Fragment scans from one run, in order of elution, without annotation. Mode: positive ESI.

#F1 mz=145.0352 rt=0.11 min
peak_list = [(84.960,100),(97.008,7),(99.044,6),(102.970,26),(120.981,14),(121.966,6),(122.019,79)]

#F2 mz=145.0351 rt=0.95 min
peak_list = [(56.965,7),(84.960,100),(86.096,4),(97.008,6),(99.044,7),(102.970,28),(120.981,15),(122.019,84),(128.107,4),(132.044,5)]

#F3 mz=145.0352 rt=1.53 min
peak_list = [(56.965,6),(84.960,100),(97.008,7),(99.044,6),(102.970,26),(120.981,15),(122.019,86)]

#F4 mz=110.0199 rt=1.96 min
peak_list = [(56.965,6),(77.999,5),(79.018,7),(87.004,100),(88.023,7),(96.009,14)]

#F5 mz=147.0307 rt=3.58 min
peak_list = [(64.927,5),(69.034,5),(83.049,5),(84.081,12),(84.960,12),(88.953,11),(97.008,10),(122.019,15),(123.964,39),(124.015,100),(142.026,14)]

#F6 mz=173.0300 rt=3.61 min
peak_list = [(99.003,13),(122.019,64),(125.961,4),(130.967,8),(132.004,19),(138.026,5),(148.977,22),(149.941,9),(150.014,100)]

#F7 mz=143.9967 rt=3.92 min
peak_list = [(56.965,15),(70.013,12),(79.018,100),(84.960,82),(88.023,66),(97.008,4),(97.028,5),(102.970,24),(120.024,7),(120.981,13),(121.966,8),(122.019,39)]

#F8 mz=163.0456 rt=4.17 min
peak_list = [(80.945,6),(84.960,27),(100.024,5),(102.970,6),(105.033,100),(116.966,23),(120.981,5),(139.982,39),(140.030,56),(163.046,29)]

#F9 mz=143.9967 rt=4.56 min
peak_list = [(56.965,17),(62.929,5),(70.013,13),(79.018,100),(84.960,57),(88.023,71),(97.029,4),(102.970,16),(120.981,8),(121.966,32),(122.019,31)]

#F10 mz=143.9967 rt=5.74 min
peak_list = [(56.965,14),(62.929,5),(70.013,11),(79.018,100),(84.960,18),(88.023,67),(102.970,5),(121.966,36),(122.019,10)]

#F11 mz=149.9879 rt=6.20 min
peak_list = [(67.935,42),(86.007,17),(87.004,100),(95.031,8),(96.009,17),(105.034,25),(110.084,15),(113.964,29),(122.020,23),(126.972,25),(128.019,18),(131.974,16),(140.951,27),(144.983,20)]

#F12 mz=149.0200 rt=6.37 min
peak_list = [(67.935,47),(86.006,8),(86.026,7),(105.033,100),(121.028,12),(121.076,7),(122.019,30),(123.965,9),(126.972,60),(140.030,8),(140.951,34),(144.983,42),(146.974,8),(149.024,57)]

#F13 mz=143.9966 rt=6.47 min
peak_list = [(56.965,15),(62.929,5),(70.013,13),(79.018,100),(84.960,14),(88.023,69),(97.028,4),(121.966,31)]

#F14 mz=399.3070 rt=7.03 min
peak_list = [(57.070,7),(71.086,12),(85.101,8),(101.060,11),(111.044,6),(129.055,9),(172.087,6),(235.052,6),(238.950,6),(399.308,100)]

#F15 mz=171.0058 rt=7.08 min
peak_list = [(72.045,5),(90.903,20),(99.003,7),(122.019,55),(125.964,8),(130.966,4),(131.930,18),(132.003,8),(143.974,4),(148.977,15),(149.940,54),(150.014,100),(155.974,7)]

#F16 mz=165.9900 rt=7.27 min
peak_list = [(84.960,100),(102.970,25),(120.981,12),(124.087,11),(142.967,7),(143.997,6)]

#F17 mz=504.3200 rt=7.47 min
peak_list = [(52.901,7),(57.070,12),(144.131,6),(199.822,7),(263.047,28),(319.109,42),(347.674,8),(375.173,100),(376.175,9),(401.363,9),(431.234,56),(487.295,25)]

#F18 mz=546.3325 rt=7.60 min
peak_list = [(57.070,8),(93.935,7),(133.972,9),(166.181,7),(202.075,6),(209.020,6),(319.109,33),(375.173,100),(431.236,50),(487.297,14)]

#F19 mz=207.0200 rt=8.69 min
peak_list = [(115.964,100),(116.972,5),(133.975,44),(156.991,6),(165.113,10),(165.991,7),(184.002,15)]

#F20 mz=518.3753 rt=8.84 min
peak_list = [(53.019,5),(55.898,4),(63.922,4),(69.939,4),(78.870,5),(249.070,8),(305.129,24),(361.193,100),(362.197,7),(382.208,7),(417.256,57),(466.781,7),(473.316,37),(474.327,8)]

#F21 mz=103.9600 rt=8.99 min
peak_list = [(58.066,74),(59.061,15),(61.040,6),(62.049,4),(62.929,100),(64.016,7)]

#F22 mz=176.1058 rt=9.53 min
peak_list = [(54.949,56),(108.067,52),(134.072,100)]

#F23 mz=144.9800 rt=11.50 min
peak_list = [(62.929,19),(103.956,10),(121.966,100),(144.982,7)]

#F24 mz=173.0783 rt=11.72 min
peak_list = [(59.061,2),(130.061,2),(173.079,100)]

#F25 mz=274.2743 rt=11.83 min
peak_list = [(77.872,4),(82.995,4),(93.919,4),(127.112,4),(133.881,5),(136.987,4),(137.854,4),(137.963,6),(155.975,34),(156.975,7),(238.950,19),(251.866,7),(274.274,100)]

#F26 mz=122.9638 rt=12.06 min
peak_list = [(56.965,32),(70.013,22),(79.018,100),(88.023,25)]

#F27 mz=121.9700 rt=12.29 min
peak_list = [(56.965,29),(62.929,7),(70.013,11),(79.018,100),(88.023,69),(121.966,9)]

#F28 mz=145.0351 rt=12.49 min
peak_list = [(56.965,4),(62.929,8),(84.960,100),(97.008,6),(99.044,7),(102.970,27),(103.955,5),(116.972,5),(118.967,6),(120.981,14),(121.966,44),(122.019,67)]

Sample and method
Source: Homo sapiens
Acquired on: Q Exactive
Preparation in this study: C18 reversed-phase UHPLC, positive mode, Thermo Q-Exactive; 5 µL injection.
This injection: method: C18 reversed-phase, positive mode, Q Exactive; time: 16:00
Dataset: SEED - - part 1 Jan 2018
Tags: SEED, Human
